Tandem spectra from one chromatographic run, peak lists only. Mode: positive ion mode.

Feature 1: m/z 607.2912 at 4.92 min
312.169=1
447.214=1
460.220=2
461.229=2
506.228=1
533.253=18
534.256=6
535.268=12
536.271=4
607.291=100

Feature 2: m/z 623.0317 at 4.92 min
331.943=9
393.963=18
413.970=12
415.966=11
455.982=16
475.989=18
477.985=31
540.004=81
558.014=27
623.032=100

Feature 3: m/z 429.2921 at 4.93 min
177.104=2
221.135=5
222.139=1
231.120=1
257.173=5
258.176=1
273.170=2
302.210=12
303.214=3
429.292=100

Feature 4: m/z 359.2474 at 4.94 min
79.021=4
93.040=2
103.026=4
105.041=100
106.044=7
121.075=2
122.070=9
148.051=5
159.096=2
359.246=25

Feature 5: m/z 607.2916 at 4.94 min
312.169=1
447.214=1
460.222=2
461.228=2
462.236=1
533.252=20
534.256=8
535.267=13
536.271=4
607.291=100

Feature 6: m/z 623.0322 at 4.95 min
393.963=19
413.970=13
415.966=11
455.982=16
475.990=18
477.985=31
540.003=82
541.006=10
558.015=29
623.032=100

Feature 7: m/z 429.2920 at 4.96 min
177.104=1
193.100=1
221.134=6
231.120=1
257.174=6
258.178=1
273.169=2
302.210=13
303.214=3
429.292=100

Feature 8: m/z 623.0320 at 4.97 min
393.963=19
413.970=11
415.966=10
455.983=16
475.990=19
477.984=32
540.003=82
541.007=10
558.015=26
623.032=100

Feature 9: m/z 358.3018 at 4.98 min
69.035=2
79.022=2
97.070=2
103.025=2
105.041=100
106.045=8
122.070=17
148.052=3
190.104=2
358.301=16

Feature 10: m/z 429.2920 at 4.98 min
177.104=2
193.100=1
221.134=6
231.119=2
257.173=6
258.178=1
273.170=2
302.210=13
303.214=3
429.292=100

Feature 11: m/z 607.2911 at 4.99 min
100.083=1
185.061=1
312.170=2
460.218=2
461.226=1
533.253=20
534.255=8
535.268=13
536.272=4
607.291=100

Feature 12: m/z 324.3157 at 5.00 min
88.082=14
97.072=6
142.098=6
156.116=20
170.132=19
184.149=15
198.167=9
212.183=7
254.234=9
324.315=100

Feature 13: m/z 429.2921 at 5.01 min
177.105=2
193.101=1
221.134=6
231.120=2
257.173=6
258.177=1
273.169=2
302.210=13
303.214=3
429.292=100

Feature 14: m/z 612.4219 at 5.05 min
84.997=34
100.083=34
156.116=25
157.063=32
185.061=45
210.132=7
284.173=11
312.169=100
313.173=18
609.298=15

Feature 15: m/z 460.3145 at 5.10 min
162.090=16
364.312=40
365.317=11
392.310=16
400.291=100
401.294=27
402.289=34
428.287=39
429.290=10
430.285=14

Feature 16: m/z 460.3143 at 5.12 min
162.090=11
364.313=46
365.317=14
392.309=16
400.291=100
401.295=25
402.289=31
428.287=34
429.291=10
430.285=10

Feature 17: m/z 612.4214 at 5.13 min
84.997=36
100.083=33
103.010=6
156.115=28
157.063=31
185.061=44
210.132=9
284.172=15
312.169=100
313.172=24

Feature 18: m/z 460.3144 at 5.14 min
162.090=17
364.312=40
365.317=12
392.308=14
400.290=100
401.294=31
402.289=32
428.287=41
429.290=11
430.285=14

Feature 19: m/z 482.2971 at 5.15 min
364.313=28
365.316=8
366.317=1
400.291=100
401.293=25
402.289=32
403.292=6
446.319=4
482.295=5

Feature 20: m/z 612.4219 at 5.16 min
84.997=30
100.083=30
156.116=27
157.063=28
185.061=51
186.064=5
210.130=13
284.173=12
312.170=100
313.171=13

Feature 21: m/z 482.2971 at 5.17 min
364.312=24
365.316=5
366.320=1
400.291=100
401.295=29
402.289=32
403.293=6
446.318=2
482.297=5

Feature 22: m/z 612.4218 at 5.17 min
84.997=35
100.083=31
156.116=30
157.063=34
185.060=51
186.065=8
210.131=12
284.173=10
312.169=100
313.174=20

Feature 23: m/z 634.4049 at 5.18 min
156.115=12
210.131=32
211.133=5
225.057=44
226.063=7
232.117=7
352.164=47
479.268=32
480.274=8
634.404=100

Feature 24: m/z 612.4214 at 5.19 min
84.997=38
100.083=32
156.116=23
157.064=28
185.061=49
186.065=6
210.131=20
284.171=10
312.169=100
313.172=13

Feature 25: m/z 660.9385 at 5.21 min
100.083=9
156.116=100
210.131=63
211.134=10
233.107=31
247.105=42
301.237=13
360.687=15
361.189=9
511.241=11

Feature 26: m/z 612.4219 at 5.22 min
84.997=38
100.083=29
156.115=28
157.063=31
185.060=46
186.064=5
210.131=17
284.174=8
312.170=100
313.171=17

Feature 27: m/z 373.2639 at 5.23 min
105.041=18
133.079=8
147.092=5
162.117=5
266.986=5
284.997=10
373.262=100

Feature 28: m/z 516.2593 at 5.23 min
398.275=52
399.279=14
400.272=15
434.252=100
435.256=28
436.250=59
437.259=8
438.249=6
480.281=7
516.261=5

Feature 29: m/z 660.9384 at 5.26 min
100.083=8
156.115=100
157.119=13
210.131=74
233.107=25
247.105=34
301.237=18
360.688=11
361.188=8
511.247=12

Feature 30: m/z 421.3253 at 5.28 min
83.054=14
113.032=13
114.100=13
119.059=8
129.101=18
135.055=7
145.077=8
147.091=6
185.114=8
419.307=100

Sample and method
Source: Moorena bouillonii
Instrument: impact HD
Material: cyanobacterial biomass
Extract: dichloromethane-methanol (2:1)
Shrimp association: shrimp
Setting: Palmyra Atoll
Latitude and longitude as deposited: 5.90 N, 162.12 W
Title: Moorena bouillonii extracts
Keywords: Cyanobacterium, Moorena bouillonii
